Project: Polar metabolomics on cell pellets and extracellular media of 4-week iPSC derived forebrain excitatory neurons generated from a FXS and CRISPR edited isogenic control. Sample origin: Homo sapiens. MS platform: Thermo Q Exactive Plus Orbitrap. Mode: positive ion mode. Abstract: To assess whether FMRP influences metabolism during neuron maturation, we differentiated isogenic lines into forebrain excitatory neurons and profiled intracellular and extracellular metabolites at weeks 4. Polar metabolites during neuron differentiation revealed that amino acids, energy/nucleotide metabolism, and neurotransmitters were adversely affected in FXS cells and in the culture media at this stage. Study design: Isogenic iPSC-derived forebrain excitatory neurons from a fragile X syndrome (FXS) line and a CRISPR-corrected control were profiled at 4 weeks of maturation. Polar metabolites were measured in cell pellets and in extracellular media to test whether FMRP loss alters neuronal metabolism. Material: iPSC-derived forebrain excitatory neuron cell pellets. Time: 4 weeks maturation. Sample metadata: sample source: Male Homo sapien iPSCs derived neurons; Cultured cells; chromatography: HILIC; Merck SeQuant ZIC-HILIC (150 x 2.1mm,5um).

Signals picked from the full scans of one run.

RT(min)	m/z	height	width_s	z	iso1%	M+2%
11.99	354.036	4.7e4	14	-	-	-
11.99	206.191	4.1e4	22	-	-	-
11.99	151.035	3.7e4	17	-	-	-
11.99	183.113	3.7e4	20	-	-	-
12.02	164.930	3.5e5	80	-	-	-
12.02	137.059	2.7e5	9	-	-	-
12.02	236.165	9.1e4	289	-	-	-
12.02	286.310	6.6e4	289	-	-	-
12.02	180.138	6.5e4	20	-	-	-
12.02	167.090	6.1e4	19	-	-	-
12.02	120.973	5.1e4	22	-	-	-
12.02	170.093	4.6e4	13	-	-	-
12.04	79.022	1.0e6	6	-	-	-
12.04	172.170	8.7e4	210	-	-	-
12.04	222.921	7.5e4	54	-	-	-
12.04	119.061	7.5e4	29	-	-	-
12.04	127.062	6.5e4	33	-	-	-
12.04	182.118	5.4e4	25	-	-	-
12.04	235.181	5.4e4	23	-	-	-
12.04	222.149	4.9e4	10	-	-	-
12.04	107.086	4.7e4	9	-	-	-
12.06	137.064	4.2e5	26	-	-	-
12.06	137.087	1.9e5	14	-	-	-
12.06	137.056	1.5e5	22	-	-	-
12.06	218.984	1.4e5	93	-	-	-
12.06	217.950	1.1e5	71	-	-	-
12.06	150.103	6.7e4	22	-	-	-
12.06	284.961	6.7e4	36	-	-	-
12.06	123.092	6.5e4	324	-	-	-
12.06	232.170	6.1e4	12	-	-	-
12.06	182.081	5.8e4	17	-	-	-
12.06	200.237	5.2e4	9	-	-	-
12.06	168.066	5.0e4	59	-	-	-
12.06	179.093	5.0e4	25	-	-	-
12.09	138.068	1.0e6	19	-	-	-
12.09	94.066	5.6e5	22	1	7	-
12.09	220.925	2.4e5	80	-	-	-
12.09	93.057	1.3e5	20	-	-	-
12.09	255.097	1.3e5	26	-	-	-
12.09	144.927	1.1e5	48	-	-	-
12.09	156.102	1.0e5	109	-	-	-
12.09	102.067	6.8e4	54	-	-	-
12.09	186.944	6.4e4	20	-	-	-
12.09	128.144	5.9e4	113	-	-	-
12.09	340.268	5.4e4	54	-	-	-
12.09	108.056	5.3e4	36	-	-	-
12.11	160.076	4.7e5	42	-	-	-
12.11	223.955	1.3e5	72	-	-	-
12.11	180.904	1.1e5	19	-	-	-
12.11	158.118	1.0e5	54	-	-	-
12.11	263.146	7.7e4	54	-	-	-
12.11	121.076	7.3e4	39	-	-	-
12.11	186.113	7.3e4	20	-	-	-
12.11	165.102	6.9e4	128	-	-	-
12.11	162.113	6.7e4	32	-	-	-
12.11	115.051	5.8e4	20	-	-	-
12.11	166.123	5.7e4	58	-	-	-
12.11	200.128	5.5e4	30	-	-	-
12.11	240.142	5.3e4	10	-	-	-
12.11	311.269	5.0e4	29	-	-	-
12.11	164.070	4.9e4	25	-	-	-
12.11	126.077	4.3e4	12	-	-	-
12.11	105.070	4.1e4	36	-	-	-
12.14	156.138	1.4e5	406	-	-	-
12.14	133.076	9.7e4	22	-	-	-
12.14	133.086	7.6e4	13	-	-	-
12.14	290.269	6.2e4	91	-	-	-
12.14	221.074	5.8e4	14	-	-	-
12.14	358.233	5.7e4	10	-	-	-
12.14	135.117	5.5e4	62	-	-	-
12.14	197.009	4.7e4	19	-	-	-
12.14	310.216	3.8e4	12	-	-	-
12.16	128.954	4.0e5	57	-	-	-
12.16	137.122	1.4e5	16	-	-	-
12.16	242.999	9.9e4	49	-	-	-
12.16	582.272	7.4e4	17	-	-	-
12.16	188.129	7.1e4	131	-	-	-
12.16	254.175	6.5e4	12	-	-	-
12.16	107.071	6.4e4	10	-	-	-
12.16	365.207	5.5e4	16	-	-	-
12.16	186.149	3.9e4	12	-	-	-
12.18	137.077	8.4e5	23	-	-	-
12.18	74.061	8.3e5	35	-	-	-
12.18	137.086	2.3e5	6	-	-	-
12.18	137.019	1.8e5	22	-	-	-
12.18	201.973	1.7e5	80	-	-	-
12.18	169.134	9.8e4	318	-	-	-
12.18	234.185	9.0e4	26	-	-	-
12.18	139.071	7.8e4	20	-	-	-
12.18	129.055	7.7e4	149	-	-	-
12.18	122.060	7.2e4	40	-	-	-
12.18	186.124	6.7e4	201	-	-	-
12.18	84.056	6.7e4	100	-	-	-
12.21	137.083	3.2e5	12	-	-	-
12.21	161.079	8.3e4	32	-	-	-
12.21	127.123	4.9e4	10	-	-	-
12.21	297.242	4.4e4	23	-	-	-
12.21	105.034	4.3e4	10	-	-	-
12.23	96.081	8.4e5	36	-	-	-
12.23	137.984	6.8e4	12	-	-	-
12.23	347.142	6.7e4	12	-	-	-
12.23	197.129	6.3e4	211	-	-	-
12.23	167.090	5.1e4	10	-	-	-
12.26	83.061	7.0e5	12	1	6	-
12.26	428.276	2.5e5	403	-	-	-
12.26	325.160	2.1e5	22	-	-	-
12.26	186.961	6.9e4	240	-	-	-
12.26	159.100	6.1e4	131	-	-	-
12.26	195.088	5.8e4	39	-	-	-
12.26	209.139	5.6e4	36	-	-	-
12.28	292.142	9.9e4	27	-	-	-
12.28	153.066	7.9e4	243	-	-	-
12.28	187.108	6.2e4	260	-	-	-
12.28	145.986	4.6e4	9	-	-	-
12.28	195.138	4.3e4	17	-	-	-
12.30	111.056	4.4e5	58	-	-	-
12.30	278.248	1.0e5	246	-	-	-
12.30	177.102	9.7e4	32	-	-	-
12.30	486.000	7.7e4	19	-	-	-
12.30	400.244	6.5e4	135	-	-	-
12.33	388.022	1.4e5	25	-	-	-
12.33	329.218	7.8e4	38	-	-	-
12.33	150.027	7.2e4	122	-	-	-
12.33	122.097	7.2e4	372	-	-	-
12.33	82.014	6.2e4	88	-	-	-
12.33	173.165	6.0e4	126	-	-	-
12.33	215.158	5.7e4	42	-	-	-
12.33	238.180	5.3e4	36	-	-	-
12.33	76.040	5.0e4	23	-	-	-
12.33	212.165	4.8e4	19	-	-	-
12.33	203.184	4.5e4	16	-	-	-
12.35	464.019	1.6e5	20	-	-	-
12.35	247.178	9.5e4	19	-	-	-
12.35	367.044	7.8e4	19	-	-	-
12.35	133.101	6.0e4	33	-	-	-
12.35	172.112	5.3e4	10	-	-	-
12.38	206.139	1.8e5	452	-	-	-
12.38	141.102	1.2e5	38	-	-	-
12.38	216.123	6.6e4	85	-	-	-
12.38	407.055	5.8e4	23	-	-	-
12.38	143.118	4.9e4	10	-	-	-
12.38	212.128	4.9e4	9	-	-	-
12.40	385.073	1.5e5	19	-	-	-
12.40	382.014	9.3e4	25	-	-	-
12.40	309.227	5.7e4	67	-	-	-
12.40	105.034	5.7e4	10	-	-	-
12.40	153.077	5.5e4	38	-	-	-
12.40	114.105	4.8e4	7	-	-	-
12.40	175.098	4.2e4	16	-	-	-
12.43	665.129	4.3e5	12	1	26	-
12.43	276.071	3.6e5	16	-	-	-
12.43	172.116	1.9e5	253	-	-	-
12.43	555.147	1.6e5	13	-	-	-
12.43	303.203	1.4e5	23	-	-	-
12.43	212.085	1.0e5	22	-	-	-
12.43	709.091	6.4e4	13	-	-	-
12.43	173.092	6.2e4	36	-	-	-
12.43	150.055	5.3e4	14	-	-	-
12.45	79.022	1.0e6	23	-	-	-
12.45	360.033	8.1e5	13	1	15	-
12.45	366.041	5.2e5	22	-	-	-
12.45	286.056	3.7e5	12	-	-	-
12.45	194.045	2.5e5	13	-	-	-
12.45	173.129	2.3e5	16	-	-	-
12.45	258.061	2.3e5	13	-	-	-
12.45	687.111	2.2e5	14	-	-	-
12.45	212.055	1.8e5	13	-	-	-
12.45	147.119	1.5e5	12	-	-	-
12.45	369.225	1.3e5	19	-	-	-
12.45	101.108	1.2e5	30	-	-	-
12.45	138.068	1.0e5	7	-	-	-
12.45	251.135	8.4e4	23	-	-	-
12.45	442.023	6.0e4	13	-	-	-
12.45	565.168	5.7e4	7	-	-	-
12.45	401.050	4.9e4	7	-	-	-
12.47	129.102	8.2e5	23	-	-	-
12.47	191.103	7.8e5	19	1	10	-
12.47	136.107	5.8e5	19	1	11	-
12.47	468.183	3.3e5	12	1	19	-
12.47	280.169	1.2e5	17	-	-	-
12.47	490.151	7.5e4	9	-	-	-
12.47	185.077	7.3e4	22	-	-	-
12.47	164.082	6.4e4	132	-	-	-
12.47	115.070	6.0e4	49	-	-	-
12.47	168.069	6.0e4	68	-	-	-
12.47	257.153	6.0e4	13	-	-	-
12.47	201.160	5.7e4	17	-	-	-
12.47	286.958	5.4e4	25	-	-	-
12.47	170.093	5.4e4	28	-	-	-
12.47	215.094	5.2e4	25	-	-	-
12.47	217.191	4.8e4	12	-	-	-
12.50	153.133	1.0e6	20	-	-	-
12.50	122.081	2.0e5	162	-	-	-
12.50	148.110	1.8e5	19	-	-	-
12.50	99.092	1.5e5	39	-	-	-
12.50	94.046	5.7e4	10	-	-	-
12.52	79.022	9.7e5	9	-	-	-
12.52	368.221	7.5e5	17	-	-	-
12.52	194.085	3.1e5	248	-	-	-
12.52	89.098	2.8e5	20	-	-	-
12.52	102.067	5.8e4	7	-	-	-
12.52	310.216	5.6e4	20	-	-	-
12.52	221.150	5.5e4	19	-	-	-
12.55	147.107	1.7e5	13	-	-	-
12.55	198.124	1.2e5	103	-	-	-
12.55	210.109	1.2e5	26	-	-	-
12.55	258.110	9.8e4	23	-	-	-
12.55	130.106	7.0e4	30	-	-	-
12.55	166.123	6.6e4	20	-	-	-
12.55	314.269	6.1e4	28	-	-	-
12.55	164.092	5.3e4	12	-	-	-
12.57	358.201	8.7e5	14	1	15	-
12.57	271.143	9.3e4	19	-	-	-
12.57	103.087	7.1e4	27	-	-	-
12.57	157.074	6.4e4	13	-	-	-
12.57	209.165	5.3e4	38	-	-	-
12.57	232.170	5.2e4	17	-	-	-
12.57	228.171	5.2e4	61	-	-	-
12.57	284.961	5.1e4	29	-	-	-
12.57	235.181	4.9e4	26	-	-	-
12.57	187.144	4.7e4	45	-	-	-
12.57	127.123	4.5e4	19	-	-	-
12.59	260.072	9.7e4	38	-	-	-
12.59	270.148	7.1e4	9	-	-	-
12.59	174.113	4.9e4	35	-	-	-
12.59	168.113	3.8e4	9	-	-	-
12.62	104.071	7.3e5	116	-	-	-
12.62	191.077	3.7e5	20	-	-	-
12.62	169.095	3.1e5	15	-	-	-
12.62	250.051	1.9e5	29	-	-	-
12.62	365.105	1.7e5	30	-	-	-
12.62	154.098	9.1e4	202	-	-	-
12.62	281.164	7.9e4	35	-	-	-
12.62	184.133	7.4e4	247	-	-	-
12.62	289.054	6.7e4	17	-	-	-
12.62	387.018	5.6e4	9	-	-	-
12.62	123.081	4.9e4	22	-	-	-
12.64	83.061	7.6e5	145	-	-	-
12.64	70.066	6.2e5	58	-	-	-
12.64	311.036	1.0e5	12	-	-	-
12.64	289.041	8.2e4	20	-	-	-
12.64	212.106	7.0e4	22	-	-	-
12.64	158.922	6.5e4	26	-	-	-
12.64	97.065	5.2e4	22	-	-	-
12.64	167.093	4.9e4	45	-	-	-
12.64	159.077	4.4e4	19	-	-	-
12.64	105.070	4.3e4	16	-	-	-
12.67	183.975	1.3e5	179	-	-	-
12.67	209.075	1.1e5	22	-	-	-
12.67	178.059	1.0e5	15	-	-	-
12.67	301.147	9.9e4	129	-	-	-
12.67	231.069	8.1e4	20	-	-	-
12.67	267.059	7.6e4	26	-	-	-
12.67	108.045	5.4e4	23	-	-	-
12.67	183.113	4.5e4	20	-	-	-
12.69	79.022	9.5e5	7	-	-	-
12.69	186.197	8.1e4	190	-	-	-
12.69	83.050	5.2e4	38	-	-	-
12.69	123.067	4.3e4	10	-	-	-
12.69	165.071	3.9e4	12	-	-	-
12.71	240.142	4.9e4	9	-	-	-
12.71	389.345	3.8e4	12	-	-	-
12.74	714.558	2.1e5	23	-	-	-
12.74	167.154	5.7e4	20	-	-	-
12.76	714.642	1.5e5	16	3	71	-
12.76	128.144	6.2e4	23	-	-	-
12.76	340.884	5.8e4	12	-	-	-
12.76	205.004	5.6e4	15	-	-	-
12.76	268.212	5.5e4	17	-	-	-
12.76	188.092	4.4e4	15	-	-	-
12.79	262.907	1.6e5	115	-	-	-
12.79	779.700	8.5e4	12	-	-	-
12.79	383.218	6.4e4	30	-	-	-
12.79	303.921	6.2e4	129	-	-	-
12.79	113.060	6.0e4	54	-	-	-
12.79	311.269	5.5e4	23	-	-	-
12.79	201.160	5.1e4	20	-	-	-
12.81	175.109	2.8e5	26	-	-	-
12.81	188.129	6.6e4	29	-	-	-
12.81	242.907	6.4e4	25	-	-	-
12.81	254.175	5.7e4	26	-	-	-
12.81	284.889	5.6e4	17	-	-	-
12.84	79.022	9.7e5	7	-	-	-
12.84	714.726	1.7e5	14	-	-	-
12.84	154.086	1.1e5	26	-	-	-
12.84	149.082	9.4e4	212	-	-	-
12.84	182.093	6.4e4	138	-	-	-
12.84	133.086	5.5e4	13	-	-	-
12.84	194.154	5.2e4	20	-	-	-
12.84	171.077	5.1e4	51	-	-	-
12.84	103.087	5.0e4	10	-	-	-
12.86	96.081	7.3e5	10	-	-	-
12.86	779.610	1.6e5	14	-	-	-
12.86	779.426	9.5e4	16	-	-	-
12.86	193.123	5.6e4	9	-	-	-
12.86	76.040	5.1e4	23	-	-	-
12.86	102.067	4.7e4	17	-	-	-
12.86	297.242	4.6e4	15	-	-	-
12.86	105.034	4.5e4	12	-	-	-
12.86	116.075	4.2e4	16	-	-	-
12.86	182.024	4.2e4	19	-	-	-
12.88	90.092	1.0e6	9	-	-	-
12.88	175.108	2.1e5	23	-	-	-
12.91	175.132	1.5e5	19	-	-	-
12.91	715.059	1.5e5	14	-	-	-
12.91	175.103	1.5e5	7	-	-	-
12.91	212.165	5.1e4	19	-	-	-
12.91	123.117	4.4e4	12	-	-	-
12.93	175.125	3.0e5	30	-	-	-
12.93	226.180	5.0e4	9	-	-	-
12.93	339.029	4.3e4	16	-	-	-
12.93	185.128	3.5e4	14	-	-	-
12.96	219.109	6.1e5	20	1	11	-
12.96	396.228	2.6e5	28	-	-	-
12.96	175.129	2.0e5	26	-	-	-
12.96	779.700	1.1e5	14	-	-	-
12.96	175.193	9.4e4	22	-	-	-
12.96	81.070	7.4e4	72	-	-	-
12.96	290.269	5.9e4	106	-	-	-
12.96	106.052	5.7e4	29	-	-	-
12.96	115.051	5.3e4	17	-	-	-
12.96	153.091	5.3e4	13	-	-	-
12.98	74.061	7.8e5	7	-	-	-
12.98	180.136	2.8e5	25	-	-	-
12.98	349.231	1.8e5	14	-	-	-
12.98	213.075	1.2e5	22	-	-	-
12.98	779.518	1.1e5	26	-	-	-
12.98	779.334	1.1e5	19	-	-	-
12.98	203.121	8.8e4	23	-	-	-
12.98	241.065	7.0e4	12	-	-	-
12.98	164.113	6.3e4	17	-	-	-
12.98	174.149	4.8e4	29	-	-	-
13.00	176.116	1.1e6	28	1	7	-
13.00	79.022	9.6e5	10	-	-	-
13.00	158.093	7.7e5	25	-	-	-
13.00	157.109	1.5e5	22	-	-	-
13.00	179.090	1.4e5	19	-	-	-
13.00	114.103	9.4e4	16	-	-	-
13.00	317.047	8.1e4	22	-	-	-
13.00	138.103	6.9e4	90	-	-	-
13.00	166.123	6.4e4	13	-	-	-
13.00	135.116	6.4e4	38	-	-	-
13.00	162.113	6.1e4	74	-	-	-
13.00	254.092	5.8e4	17	-	-	-
13.00	133.101	5.3e4	43	-	-	-
13.00	159.100	5.1e4	49	-	-	-
13.00	121.088	4.8e4	16	-	-	-
13.00	234.149	4.5e4	25	-	-	-
13.00	209.190	4.3e4	13	-	-	-
13.00	163.087	4.2e4	20	-	-	-
13.03	96.081	9.1e5	12	-	-	-
13.03	130.098	6.9e5	29	-	-	-
13.03	219.083	3.9e5	22	-	-	-
13.03	317.060	1.9e5	23	-	-	-
13.03	242.999	8.3e4	134	-	-	-
13.03	235.057	7.8e4	20	-	-	-
13.03	311.269	5.8e4	10	-	-	-
13.03	339.042	5.5e4	22	-	-	-
13.03	137.107	5.2e4	90	-	-	-
13.03	203.184	5.0e4	30	-	-	-
13.03	395.037	4.6e4	10	-	-	-
13.03	163.033	4.5e4	65	-	-	-
13.05	74.061	9.9e5	6	-	-	-
13.05	238.115	1.7e5	19	-	-	-
13.05	237.081	9.9e4	22	-	-	-
13.05	259.075	7.6e4	12	-	-	-
13.05	714.473	7.5e4	10	-	-	-
13.05	392.227	6.6e4	23	-	-	-
13.05	225.129	5.8e4	10	-	-	-
13.05	277.073	5.3e4	12	-	-	-
13.05	398.265	5.2e4	76	-	-	-
13.05	186.149	4.8e4	12	-	-	-
13.05	108.056	4.2e4	9	-	-	-
13.05	192.102	3.8e4	25	-	-	-
13.08	175.135	2.0e5	19	-	-	-
13.08	182.136	8.9e4	22	-	-	-
13.08	191.180	6.9e4	104	-	-	-
13.08	186.113	6.3e4	81	-	-	-
13.08	165.071	6.1e4	110	-	-	-
13.08	129.074	5.5e4	39	-	-	-
13.08	200.165	5.4e4	14	-	-	-
13.08	215.158	5.4e4	112	-	-	-
13.08	96.056	3.9e4	16	-	-	-
13.10	230.125	1.9e5	30	-	-	-
13.10	175.098	9.9e4	30	-	-	-
13.10	228.196	9.5e4	134	-	-	-
13.10	295.078	7.3e4	25	-	-	-
13.10	134.071	6.2e4	341	-	-	-
13.10	175.196	6.0e4	17	-	-	-
13.10	168.113	5.6e4	23	-	-	-
13.10	314.269	5.0e4	9	-	-	-
13.10	235.181	4.6e4	32	-	-	-
13.13	79.022	9.3e5	67	-	-	-
13.13	221.074	6.7e4	51	-	-	-
13.13	167.107	6.3e4	212	-	-	-
13.15	182.118	5.2e4	42	-	-	-
13.15	209.154	4.4e4	22	-	-	-
13.15	185.129	4.3e4	38	-	-	-
13.15	148.116	3.9e4	10	-	-	-
13.15	373.322	3.4e4	13	-	-	-
